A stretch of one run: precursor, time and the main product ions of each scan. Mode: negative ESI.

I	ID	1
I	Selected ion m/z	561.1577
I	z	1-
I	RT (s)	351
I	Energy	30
mz | height
---: | ---:
61.9870 | 999

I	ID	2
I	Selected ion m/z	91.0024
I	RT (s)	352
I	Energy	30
mz | height
---: | ---:
73.0361 | 999
50.6694 | 920

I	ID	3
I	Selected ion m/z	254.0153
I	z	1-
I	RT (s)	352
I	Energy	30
mz | height
---: | ---:
61.9870 | 999

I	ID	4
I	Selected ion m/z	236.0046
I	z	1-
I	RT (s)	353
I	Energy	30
mz | height
---: | ---:
61.9870 | 999
142.9976 | 90

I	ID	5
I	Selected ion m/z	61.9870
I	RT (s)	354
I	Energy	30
mz | height
---: | ---:
61.9870 | 999

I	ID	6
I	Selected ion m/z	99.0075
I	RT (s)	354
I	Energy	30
mz | height
---: | ---:
71.0125 | 999
99.0075 | 155
53.0020 | 41

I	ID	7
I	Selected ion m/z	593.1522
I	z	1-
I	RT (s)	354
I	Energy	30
mz | height
---: | ---:
285.0407 | 999
283.0251 | 897
593.1523 | 624
430.0909 | 586
431.0987 | 406
447.0937 | 386
284.0331 | 97

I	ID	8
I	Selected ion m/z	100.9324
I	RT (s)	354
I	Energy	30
mz | height
---: | ---:
100.9323 | 999
73.0282 | 195
59.0125 | 63
55.0176 | 44
73.0704 | 37

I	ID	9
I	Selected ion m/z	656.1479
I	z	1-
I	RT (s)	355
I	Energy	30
mz | height
---: | ---:
61.9870 | 999
593.1519 | 349
285.0406 | 171
283.0251 | 123
430.0908 | 119
447.0932 | 116
431.0992 | 108

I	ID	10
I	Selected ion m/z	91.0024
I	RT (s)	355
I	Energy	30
mz | height
---: | ---:
56.6113 | 999
86.0688 | 964

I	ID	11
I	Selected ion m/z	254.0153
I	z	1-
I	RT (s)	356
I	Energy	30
mz | height
---: | ---:
61.9870 | 999

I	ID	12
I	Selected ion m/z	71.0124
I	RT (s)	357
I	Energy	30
mz | height
---: | ---:
71.0125 | 999
53.0018 | 45
64.6918 | 29
51.7752 | 26
52.7452 | 24

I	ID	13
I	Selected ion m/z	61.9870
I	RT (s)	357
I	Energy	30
mz | height
---: | ---:
61.9870 | 999

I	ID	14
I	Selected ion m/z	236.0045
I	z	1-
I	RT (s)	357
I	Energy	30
mz | height
---: | ---:
61.9870 | 999
142.9975 | 119

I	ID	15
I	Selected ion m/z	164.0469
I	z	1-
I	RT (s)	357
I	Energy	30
mz | height
---: | ---:
149.0234 | 999
121.0284 | 214
164.0470 | 63

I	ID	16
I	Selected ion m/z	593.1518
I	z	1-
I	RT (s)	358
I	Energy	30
mz | height
---: | ---:
285.0407 | 999
593.1521 | 799
283.0251 | 769
430.0910 | 606
431.0986 | 475
447.0937 | 460
284.0329 | 74

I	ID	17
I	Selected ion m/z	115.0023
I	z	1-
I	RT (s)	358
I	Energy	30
mz | height
---: | ---:
71.0126 | 999
115.0025 | 51

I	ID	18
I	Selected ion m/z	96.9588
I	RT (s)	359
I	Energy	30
mz | height
---: | ---:
96.9589 | 999
79.9561 | 57

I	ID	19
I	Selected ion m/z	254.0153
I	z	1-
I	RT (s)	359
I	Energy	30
mz | height
---: | ---:
61.9870 | 999

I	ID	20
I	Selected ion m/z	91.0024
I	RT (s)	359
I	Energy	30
mz | height
---: | ---:
82.9880 | 999
65.4148 | 855

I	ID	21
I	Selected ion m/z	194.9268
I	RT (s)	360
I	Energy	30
mz | height
---: | ---:
96.9589 | 999

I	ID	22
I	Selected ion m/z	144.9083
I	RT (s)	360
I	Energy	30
mz | height
---: | ---:
80.9639 | 999
144.9082 | 47

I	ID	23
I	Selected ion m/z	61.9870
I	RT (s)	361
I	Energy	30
mz | height
---: | ---:
61.9870 | 999

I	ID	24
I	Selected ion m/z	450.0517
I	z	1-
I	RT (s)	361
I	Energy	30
mz | height
---: | ---:
96.9589 | 999
450.0548 | 919
98.9548 | 766
95.9511 | 457
97.9470 | 340
74.9897 | 231
76.9855 | 155
98.9629 | 150
79.9560 | 115
81.9519 | 69
97.9557 | 49
206.0469 | 42

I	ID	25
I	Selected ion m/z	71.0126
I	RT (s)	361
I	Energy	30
mz | height
---: | ---:
71.0125 | 999
63.0126 | 45
60.2948 | 44
51.8559 | 42
58.3929 | 41
64.2866 | 40
50.7779 | 39

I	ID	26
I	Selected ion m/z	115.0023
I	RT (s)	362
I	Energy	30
mz | height
---: | ---:
71.0124 | 999
58.0756 | 95
68.0919 | 83
68.0324 | 74

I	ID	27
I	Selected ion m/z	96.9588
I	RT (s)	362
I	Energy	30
mz | height
---: | ---:
96.9589 | 999
79.9561 | 52

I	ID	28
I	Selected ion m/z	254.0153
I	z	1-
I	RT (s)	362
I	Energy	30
mz | height
---: | ---:
61.9870 | 999

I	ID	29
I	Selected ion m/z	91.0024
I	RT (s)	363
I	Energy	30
mz | height
---: | ---:
88.7260 | 999
60.9389 | 978
67.5712 | 900
85.5907 | 885

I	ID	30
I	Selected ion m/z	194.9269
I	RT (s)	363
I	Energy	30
mz | height
---: | ---:
96.9589 | 999
71.0124 | 42

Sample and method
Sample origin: Arabidopsis thaliana
MS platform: Thermo Q Exactive HF hybrid Orbitrap
Material: plant tissue
Method: HILIC amide, negative mode
Project: Arabidopsis Nit1 knockout metabolomics
Repository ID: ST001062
